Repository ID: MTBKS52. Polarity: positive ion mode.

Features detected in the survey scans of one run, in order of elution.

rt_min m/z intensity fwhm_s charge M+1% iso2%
18.47 112.963 1.4e1 5 - - -
18.47 131.977 8.7e0 5 - - -
18.48 293.851 1.5e1 4 - - -
18.48 155.979 6.7e0 4 - - -
18.49 114.968 2.1e1 4 - - -
18.49 235.866 9.1e0 9 - - -
18.51 118.946 3.7e1 8 - - -
18.51 223.045 3.0e0 3 - - -
18.51 185.987 3.0e0 2 - - -
18.51 110.972 2.6e0 5 - - -
18.51 279.191 2.0e0 4 - - -
18.52 186.977 2.8e1 7 - - -
18.52 129.037 3.0e0 7 - - -
18.53 147.067 5.1e0 4 - - -
18.53 481.702 4.1e0 4 - - -
18.54 107.959 1.7e1 4 - - -
18.54 144.978 9.1e0 3 - - -
18.54 133.946 8.1e0 4 - - -
18.54 421.818 3.0e0 4 - - -
18.54 524.711 2.0e0 4 - - -
18.54 154.999 1.4e1 5 - - -
18.55 117.941 3.3e1 3 - - -
18.55 143.962 2.9e1 6 - - -
18.55 111.031 9.1e0 5 - - -
18.56 115.962 9.4e0 4 - - -
18.57 149.958 1.1e1 3 - - -
18.57 512.896 3.0e0 6 - - -
18.58 101.966 7.3e0 7 - - -
18.59 140.964 9.1e0 9 - - -
18.59 119.054 3.0e0 3 - - -
18.61 464.697 3.0e0 5 - - -
18.61 249.070 2.0e0 4 - - -
18.62 100.931 1.5e1 8 - - -
18.62 608.618 2.0e0 4 - - -
18.63 117.939 3.7e1 5 - - -
18.63 112.970 1.1e1 6 - - -
18.63 218.868 4.1e0 4 - - -
18.64 134.970 3.0e0 5 - - -
18.65 545.694 5.1e0 4 - - -
18.65 107.950 1.8e1 6 - - -
